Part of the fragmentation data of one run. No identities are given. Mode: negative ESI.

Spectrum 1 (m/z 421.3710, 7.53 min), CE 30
idx mass Relative
1 110.9850 45
2 152.9955 9
3 167.0113 13
4 185.0220 100
5 253.2173 8

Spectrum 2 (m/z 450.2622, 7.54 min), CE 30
idx mass Relative
1 261.7847 8
2 279.2326 36
3 280.2370 96
4 281.2411 54
5 282.2429 100

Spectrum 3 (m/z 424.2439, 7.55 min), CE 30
idx mass Relative
1 110.9845 79
2 185.0219 76
3 187.0246 100

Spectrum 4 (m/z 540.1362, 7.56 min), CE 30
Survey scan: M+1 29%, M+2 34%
idx mass Relative
1 155.9514 14
2 163.8966 20
3 177.9131 67
4 193.9079 100
5 194.9163 33
6 219.9229 17
7 232.9300 14
8 249.9355 78
9 250.9441 19
10 267.9449 46
11 415.1333 15
12 421.2413 18
13 504.1599 65

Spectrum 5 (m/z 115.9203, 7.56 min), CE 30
idx mass Relative
1 100.0371 100

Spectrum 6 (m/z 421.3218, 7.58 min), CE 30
idx mass Relative
1 110.9849 46
2 152.9958 10
3 167.0114 13
4 185.0220 100
5 253.2177 8

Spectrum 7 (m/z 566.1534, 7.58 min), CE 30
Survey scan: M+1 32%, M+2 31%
idx mass Relative
1 163.8963 21
2 164.9034 30
3 167.0102 23
4 177.9136 37
5 193.9087 89
6 194.9142 28
7 240.9558 27
8 249.9355 62
9 250.9424 45
10 281.2481 100
11 441.1561 32
12 506.3294 36
13 530.1757 94

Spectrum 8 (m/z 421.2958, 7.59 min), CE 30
idx mass Relative
1 110.9851 45
2 152.9956 10
3 167.0112 15
4 185.0220 100
5 253.2175 9

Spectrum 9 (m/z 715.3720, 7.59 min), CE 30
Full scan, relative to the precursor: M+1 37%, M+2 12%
idx mass Relative
1 173.0454 100
2 541.3212 8
3 715.3708 54

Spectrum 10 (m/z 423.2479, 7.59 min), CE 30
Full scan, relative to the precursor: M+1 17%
idx mass Relative
1 110.9850 5
2 112.9889 2
3 185.0219 7
4 186.0254 3
5 187.0264 5
6 255.2329 100

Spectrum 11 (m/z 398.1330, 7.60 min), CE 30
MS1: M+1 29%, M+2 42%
idx mass Relative
1 103.9117 26
2 118.8995 100
3 119.9060 16
4 135.9019 25

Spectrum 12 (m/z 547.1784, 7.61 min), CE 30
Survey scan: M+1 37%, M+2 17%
idx mass Relative
1 100.9332 5
2 110.9846 6
3 116.9289 8
4 151.0150 8
5 154.9437 6
6 164.9050 60
7 164.9942 5
8 165.0155 6
9 167.0116 12
10 178.8839 17
11 178.9200 16
12 179.8929 7
13 193.9081 66
14 194.9162 43
15 204.9356 5
16 206.9144 5
17 249.9344 16
18 250.9395 7
19 266.9353 11
20 267.9427 6
21 279.2359 8
22 347.2616 8
23 363.1596 5
24 379.2859 100
25 435.1888 5
26 511.1588 9
27 529.1675 13
28 547.1784 24

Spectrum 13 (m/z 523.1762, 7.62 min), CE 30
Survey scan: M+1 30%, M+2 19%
idx mass Relative
1 110.9881 12
2 116.9276 14
3 150.9810 13
4 154.9441 12
5 162.8898 11
6 163.8957 11
7 164.9048 100
8 166.9056 14
9 178.8833 57
10 178.9210 16
11 179.8913 15
12 180.9012 15
13 193.9076 59
14 194.9151 57
15 195.9113 16
16 196.8951 12
17 210.9122 39
18 220.9314 9
19 236.9253 14
20 249.9344 41
21 250.9416 16
22 252.9241 19
23 255.2340 32
24 266.9381 41
25 267.9434 19
26 285.9540 7
27 355.1583 18
28 523.1785 74

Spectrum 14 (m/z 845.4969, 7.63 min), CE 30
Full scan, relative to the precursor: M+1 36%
idx mass Relative
1 167.0100 5
2 185.0218 56
3 253.2178 28
4 255.2335 65
5 421.2367 100
6 422.2363 4
7 423.2515 94
8 424.2267 3

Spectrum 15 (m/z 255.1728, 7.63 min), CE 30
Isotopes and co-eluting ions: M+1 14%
idx mass Relative
1 154.1879 100

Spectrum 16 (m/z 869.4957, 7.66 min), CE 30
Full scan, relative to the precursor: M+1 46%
idx mass Relative
1 185.0224 15
2 253.2201 5
3 255.2328 72
4 279.2336 16
5 314.7021 3
6 421.2358 28
7 422.2466 3
8 423.2532 100
9 447.2507 30
10 869.4936 55

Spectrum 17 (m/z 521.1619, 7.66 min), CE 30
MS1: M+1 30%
idx mass Relative
1 100.9339 4
2 116.9273 4
3 156.9589 3
4 162.9094 2
5 163.8963 4
6 164.9050 20
7 167.0129 3
8 176.8891 3
9 178.8848 3
10 178.9199 7
11 185.0234 3
12 191.9168 2
13 192.9210 3
14 193.9080 19
15 194.9153 15
16 202.9189 2
17 204.9371 2
18 206.9154 5
19 236.9269 3
20 248.9310 5
21 249.9337 5
22 250.9415 13
23 255.2335 100
24 266.9409 4
25 409.1772 2
26 423.2532 3

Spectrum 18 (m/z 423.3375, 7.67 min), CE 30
idx mass Relative
1 255.2333 100

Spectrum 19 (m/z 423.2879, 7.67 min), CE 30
idx mass Relative
1 255.2333 100

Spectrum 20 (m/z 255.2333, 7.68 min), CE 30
idx mass Relative
1 173.2650 100

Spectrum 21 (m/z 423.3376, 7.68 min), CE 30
idx mass Relative
1 255.2333 100

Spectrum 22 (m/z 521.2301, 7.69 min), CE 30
idx mass Relative
1 116.9280 3
2 162.9109 3
3 163.8958 3
4 164.9050 15
5 176.8906 3
6 178.8839 3
7 178.9211 2
8 185.0238 3
9 193.9075 11
10 194.9152 8
11 236.9256 2
12 250.9415 5
13 255.2332 100
14 266.9358 2

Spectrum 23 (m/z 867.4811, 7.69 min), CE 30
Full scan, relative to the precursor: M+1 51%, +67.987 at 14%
idx mass Relative
1 185.0225 29
2 253.2179 20
3 255.2341 56
4 421.2360 87
5 423.2527 100
6 867.4837 45

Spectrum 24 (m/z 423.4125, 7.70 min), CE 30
idx mass Relative
1 255.2334 100

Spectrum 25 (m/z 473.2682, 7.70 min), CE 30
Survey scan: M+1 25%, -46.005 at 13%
idx mass Relative
1 149.0979 10
2 305.2488 100
3 311.2008 7
4 323.2011 7

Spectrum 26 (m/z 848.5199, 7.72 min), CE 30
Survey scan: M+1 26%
idx mass Relative
1 255.2339 99
2 256.2371 62
3 423.2521 100
4 424.2550 93

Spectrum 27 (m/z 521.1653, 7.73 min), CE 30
idx mass Relative
1 164.9041 6
2 185.0225 3
3 192.9244 2
4 193.9061 8
5 194.9151 4
6 255.2335 100
7 423.2502 3

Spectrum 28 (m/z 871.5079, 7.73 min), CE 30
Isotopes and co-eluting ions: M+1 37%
idx mass Relative
1 255.2333 64
2 279.2345 53
3 423.2541 88
4 424.2553 21
5 425.2616 29
6 447.2522 100
7 871.5025 11

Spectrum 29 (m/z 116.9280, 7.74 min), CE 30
idx mass Relative
1 100.9263 100

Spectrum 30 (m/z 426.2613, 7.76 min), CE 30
idx mass Relative
1 108.9426 5
2 255.2312 20
3 256.2364 100
4 257.2388 32
5 258.2421 67

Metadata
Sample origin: Ipomoea batatas
Acquired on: Shimadzu LCMS-9030
This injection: extract: 80% methanol; method: reversed-phase C18, negative mode, Shimadzu LCMS-9030 qTOF; material: leaves; strain: Atacama; chromatography: Reversed phase; Shim pack Velox C18 (100 x 2.1 mm, 2.7 um)
Data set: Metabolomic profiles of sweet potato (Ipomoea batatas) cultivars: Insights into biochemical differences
